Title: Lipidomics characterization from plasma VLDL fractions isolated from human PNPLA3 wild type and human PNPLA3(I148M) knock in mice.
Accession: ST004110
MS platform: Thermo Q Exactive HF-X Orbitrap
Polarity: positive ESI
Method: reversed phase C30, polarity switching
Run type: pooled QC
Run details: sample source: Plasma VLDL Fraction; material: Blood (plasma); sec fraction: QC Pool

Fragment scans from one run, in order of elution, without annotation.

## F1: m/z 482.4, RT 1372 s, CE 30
picco 222.7 int. 999 / picco 301.5 int. 585 / picco 68.2 int. 435 / picco 242.6 int. 386 / picco 119.7 int. 371 / picco 65.5 int. 368 / picco 133.6 int. 343 / picco 81.1 int. 340 / picco 298.7 int. 339 / picco 68.2 int. 338
picco 250.9 int. 337 / picco 150.2 int. 330 / picco 105.3 int. 323 / picco 84.5 int. 315

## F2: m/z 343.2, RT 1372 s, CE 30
picco 223.2 int. 999 / picco 301.5 int. 565 / picco 71.0 int. 456 / picco 92.7 int. 400 / picco 191.9 int. 396 / picco 107.2 int. 390 / picco 172.5 int. 390 / picco 157.7 int. 379 / picco 77.3 int. 376 / picco 65.4 int. 368
picco 77.3 int. 365 / picco 215.8 int. 358 / picco 292.2 int. 352 / picco 81.5 int. 347

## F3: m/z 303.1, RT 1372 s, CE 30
picco 223.2 int. 999 / picco 301.5 int. 423 / picco 103.8 int. 403 / picco 115.3 int. 391 / picco 81.3 int. 384 / picco 85.3 int. 356 / picco 81.3 int. 352 / picco 76.5 int. 348 / picco 85.2 int. 344 / picco 68.8 int. 337
picco 57.3 int. 335 / picco 74.4 int. 332 / picco 69.0 int. 331 / picco 67.0 int. 327

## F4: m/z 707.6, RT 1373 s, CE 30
picco 224.3 int. 999 / picco 137.8 int. 344 / picco 546.1 int. 324 / picco 119.7 int. 306 / picco 150.7 int. 306 / picco 145.7 int. 302 / picco 82.2 int. 297 / picco 110.8 int. 297 / picco 579.9 int. 292 / picco 71.3 int. 288
picco 558.6 int. 284 / picco 236.9 int. 280 / picco 203.2 int. 279 / picco 74.1 int. 274

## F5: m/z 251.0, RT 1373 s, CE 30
picco 225.4 int. 999 / picco 62.8 int. 828 / picco 53.9 int. 631 / picco 105.2 int. 614 / picco 62.7 int. 587 / picco 176.1 int. 582 / picco 60.8 int. 580 / picco 65.5 int. 579 / picco 62.9 int. 559 / picco 59.3 int. 536
picco 106.4 int. 535 / picco 133.3 int. 534 / picco 59.4 int. 528 / picco 248.1 int. 522

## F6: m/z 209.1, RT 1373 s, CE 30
picco 63.4 int. 999 / picco 63.5 int. 966 / picco 58.9 int. 947 / picco 78.7 int. 941 / picco 63.5 int. 937 / picco 66.1 int. 933 / picco 108.6 int. 909 / picco 143.2 int. 882 / picco 166.0 int. 859 / picco 52.9 int. 823
picco 63.4 int. 813 / picco 88.7 int. 798 / picco 66.0 int. 779 / picco 93.6 int. 769

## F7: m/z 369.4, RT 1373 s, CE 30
picco 223.2 int. 999 / picco 209.6 int. 305 / picco 142.2 int. 279 / picco 84.8 int. 277 / picco 124.8 int. 270 / picco 68.4 int. 261 / picco 80.9 int. 256 / picco 121.7 int. 247 / picco 241.7 int. 245 / picco 71.3 int. 245
picco 68.3 int. 238 / picco 71.3 int. 236 / picco 134.7 int. 233 / picco 172.3 int. 233

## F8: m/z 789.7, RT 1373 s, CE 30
picco 224.8 int. 999 / picco 136.9 int. 448 / picco 68.3 int. 407 / picco 63.0 int. 406 / picco 68.2 int. 403 / picco 411.3 int. 392 / picco 92.3 int. 382 / picco 455.5 int. 372 / picco 60.6 int. 367 / picco 68.1 int. 354
picco 149.8 int. 350 / picco 258.6 int. 349 / picco 74.0 int. 347 / picco 253.7 int. 344

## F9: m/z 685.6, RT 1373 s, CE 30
picco 224.7 int. 999 / picco 278.1 int. 448 / picco 74.2 int. 403 / picco 65.4 int. 403 / picco 65.9 int. 371 / picco 68.2 int. 367 / picco 101.3 int. 358 / picco 230.9 int. 351 / picco 65.5 int. 345 / picco 107.6 int. 344

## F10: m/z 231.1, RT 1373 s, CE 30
picco 225.6 int. 999 / picco 68.1 int. 612 / picco 65.4 int. 577 / picco 102.1 int. 511 / picco 126.2 int. 487 / picco 68.1 int. 480 / picco 228.2 int. 480 / picco 88.5 int. 473 / picco 84.0 int. 469 / picco 100.4 int. 438
picco 74.1 int. 435 / picco 66.1 int. 430 / picco 77.9 int. 425 / picco 225.4 int. 415

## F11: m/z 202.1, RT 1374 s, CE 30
picco 62.9 int. 999 / picco 74.9 int. 979 / picco 115.3 int. 971 / picco 62.9 int. 953 / picco 73.9 int. 935 / picco 57.8 int. 887 / picco 69.6 int. 880 / picco 68.2 int. 847 / picco 65.5 int. 845 / picco 177.5 int. 817
picco 151.7 int. 812 / picco 176.9 int. 810 / picco 67.6 int. 801 / picco 102.8 int. 794

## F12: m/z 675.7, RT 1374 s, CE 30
picco 301.5 int. 999 / picco 301.5 int. 967 / picco 68.2 int. 585 / picco 65.5 int. 569 / picco 353.8 int. 543 / picco 538.2 int. 521 / picco 187.9 int. 514 / picco 195.5 int. 506 / picco 225.6 int. 505 / picco 582.5 int. 504
picco 479.6 int. 503 / picco 589.7 int. 481 / picco 134.0 int. 476 / picco 135.3 int. 469

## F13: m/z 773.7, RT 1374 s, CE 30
picco 225.3 int. 999 / picco 342.6 int. 512 / picco 65.3 int. 416 / picco 217.9 int. 397 / picco 119.2 int. 390 / picco 257.1 int. 387 / picco 259.0 int. 383 / picco 361.9 int. 378 / picco 98.6 int. 374 / picco 135.7 int. 373
picco 71.1 int. 367 / picco 701.1 int. 366 / picco 60.6 int. 365 / picco 68.2 int. 362

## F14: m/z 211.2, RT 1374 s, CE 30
picco 70.2 int. 999 / picco 145.6 int. 846 / picco 107.1 int. 835 / picco 90.7 int. 828 / picco 139.2 int. 809 / picco 72.4 int. 799 / picco 71.5 int. 787 / picco 52.9 int. 781 / picco 86.9 int. 766 / picco 50.4 int. 763
picco 185.5 int. 720 / picco 56.6 int. 698 / picco 60.6 int. 696 / picco 164.6 int. 686

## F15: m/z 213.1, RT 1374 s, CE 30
picco 174.4 int. 999 / picco 68.8 int. 991 / picco 61.1 int. 896 / picco 169.0 int. 844 / picco 207.9 int. 839 / picco 71.7 int. 813 / picco 68.7 int. 790 / picco 61.1 int. 784 / picco 102.1 int. 777 / picco 63.4 int. 773
picco 81.3 int. 754 / picco 173.6 int. 741 / picco 72.9 int. 731 / picco 66.7 int. 701

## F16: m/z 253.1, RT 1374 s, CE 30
picco 71.2 int. 999 / picco 242.4 int. 973 / picco 65.6 int. 953 / picco 213.0 int. 948 / picco 68.3 int. 940 / picco 113.2 int. 937 / picco 121.6 int. 923 / picco 68.3 int. 907 / picco 248.2 int. 899 / picco 128.2 int. 891
picco 61.1 int. 852 / picco 63.1 int. 802 / picco 51.5 int. 782 / picco 66.4 int. 759

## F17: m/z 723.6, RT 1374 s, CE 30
picco 225.6 int. 999 / picco 74.2 int. 779 / picco 225.6 int. 773 / picco 107.8 int. 752 / picco 71.0 int. 669 / picco 127.3 int. 645 / picco 79.9 int. 640 / picco 71.1 int. 622 / picco 80.8 int. 613 / picco 383.2 int. 608
picco 139.0 int. 596 / picco 176.2 int. 583 / picco 65.5 int. 572 / picco 249.0 int. 566

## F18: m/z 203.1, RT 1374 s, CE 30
picco 131.1 int. 999 / picco 68.2 int. 950 / picco 115.4 int. 861 / picco 62.8 int. 821 / picco 63.0 int. 814 / picco 78.4 int. 769 / picco 58.2 int. 760 / picco 114.4 int. 741 / picco 74.1 int. 726 / picco 69.5 int. 713
picco 135.7 int. 703 / picco 65.5 int. 669 / picco 94.2 int. 646

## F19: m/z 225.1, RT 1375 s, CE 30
picco 221.5 int. 999 / picco 74.2 int. 182 / picco 222.5 int. 171 / picco 102.1 int. 167 / picco 80.8 int. 167 / picco 93.8 int. 166 / picco 69.5 int. 161 / picco 117.8 int. 158 / picco 74.4 int. 158 / picco 56.4 int. 157
picco 182.6 int. 152 / picco 51.4 int. 152 / picco 61.6 int. 150 / picco 161.7 int. 150

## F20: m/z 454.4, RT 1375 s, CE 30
picco 221.5 int. 999 / picco 301.5 int. 367 / picco 63.5 int. 275 / picco 68.8 int. 231 / picco 68.8 int. 229 / picco 301.5 int. 228 / picco 263.5 int. 221 / picco 63.5 int. 220 / picco 161.5 int. 216 / picco 158.6 int. 214
picco 68.8 int. 213 / picco 167.7 int. 212 / picco 91.1 int. 207 / picco 157.8 int. 204

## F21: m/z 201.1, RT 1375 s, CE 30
picco 72.0 int. 999 / picco 68.3 int. 934 / picco 68.4 int. 924 / picco 143.7 int. 906 / picco 68.3 int. 869 / picco 65.5 int. 859 / picco 99.2 int. 854 / picco 77.5 int. 851 / picco 130.7 int. 850 / picco 92.1 int. 839
picco 63.0 int. 836 / picco 71.1 int. 835 / picco 70.2 int. 819 / picco 65.6 int. 803

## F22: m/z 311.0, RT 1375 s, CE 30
picco 225.0 int. 999 / picco 225.0 int. 692 / picco 80.7 int. 526 / picco 149.3 int. 520 / picco 80.6 int. 513 / picco 65.3 int. 499 / picco 68.0 int. 494 / picco 220.4 int. 489 / picco 102.0 int. 482 / picco 68.1 int. 482
picco 111.2 int. 467 / picco 79.5 int. 465 / picco 76.5 int. 454 / picco 74.7 int. 453

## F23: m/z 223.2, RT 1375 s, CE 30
picco 73.8 int. 999 / picco 125.0 int. 998 / picco 50.1 int. 911 / picco 169.0 int. 900 / picco 95.7 int. 894 / picco 68.6 int. 885 / picco 93.6 int. 866 / picco 98.5 int. 861 / picco 88.2 int. 847 / picco 134.6 int. 835
picco 54.6 int. 812 / picco 63.5 int. 784 / picco 139.5 int. 784 / picco 52.9 int. 783

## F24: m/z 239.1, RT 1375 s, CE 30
picco 224.4 int. 999 / picco 221.1 int. 495 / picco 179.9 int. 469 / picco 65.6 int. 383 / picco 51.3 int. 375 / picco 133.9 int. 375 / picco 170.2 int. 367 / picco 150.5 int. 362 / picco 68.3 int. 360 / picco 144.8 int. 347
picco 199.7 int. 346 / picco 65.6 int. 342 / picco 156.6 int. 339 / picco 159.2 int. 338

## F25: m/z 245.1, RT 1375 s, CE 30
picco 131.4 int. 999 / picco 68.2 int. 989 / picco 88.4 int. 903 / picco 80.9 int. 850 / picco 110.7 int. 848 / picco 120.7 int. 845 / picco 77.4 int. 810 / picco 196.8 int. 801 / picco 144.9 int. 798 / picco 86.5 int. 781
picco 68.2 int. 777 / picco 121.3 int. 775 / picco 195.5 int. 769 / picco 210.4 int. 758

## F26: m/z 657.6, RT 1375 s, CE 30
picco 223.6 int. 999 / picco 301.5 int. 451 / picco 68.1 int. 404 / picco 71.0 int. 382 / picco 65.5 int. 380 / picco 65.4 int. 368 / picco 88.6 int. 354 / picco 65.4 int. 353 / picco 518.5 int. 350 / picco 62.9 int. 343
picco 99.1 int. 329 / picco 415.4 int. 325 / picco 71.0 int. 323 / picco 158.2 int. 323

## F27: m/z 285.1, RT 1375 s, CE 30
picco 209.0 int. 999 / picco 194.5 int. 988 / picco 156.5 int. 915 / picco 88.5 int. 886 / picco 57.6 int. 838 / picco 234.8 int. 799 / picco 50.1 int. 773 / picco 71.3 int. 749 / picco 68.3 int. 749 / picco 72.8 int. 740
picco 262.7 int. 721 / picco 153.7 int. 719 / picco 121.5 int. 693 / picco 56.7 int. 678

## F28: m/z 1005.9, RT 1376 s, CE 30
picco 301.5 int. 999 / picco 73.2 int. 296 / picco 152.4 int. 287 / picco 107.6 int. 284 / picco 620.9 int. 282 / picco 301.5 int. 281 / picco 130.5 int. 273 / picco 473.8 int. 271 / picco 106.2 int. 267 / picco 163.2 int. 266
picco 73.1 int. 262 / picco 118.9 int. 260 / picco 255.4 int. 258 / picco 328.3 int. 251

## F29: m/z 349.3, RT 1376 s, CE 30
picco 225.4 int. 999 / picco 70.5 int. 717 / picco 65.0 int. 624 / picco 67.7 int. 591 / picco 67.6 int. 558 / picco 239.5 int. 555 / picco 67.7 int. 516 / picco 112.5 int. 490 / picco 65.0 int. 439 / picco 67.6 int. 421
picco 76.1 int. 417 / picco 62.6 int. 415 / picco 76.7 int. 412 / picco 67.6 int. 393

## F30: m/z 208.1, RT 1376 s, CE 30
picco 73.5 int. 999 / picco 70.5 int. 898 / picco 76.7 int. 810 / picco 73.6 int. 777 / picco 62.5 int. 774 / picco 65.1 int. 773 / picco 104.2 int. 771 / picco 67.6 int. 751 / picco 73.5 int. 739 / picco 61.8 int. 712
picco 65.0 int. 699 / picco 151.5 int. 695 / picco 54.4 int. 685 / picco 130.3 int. 680
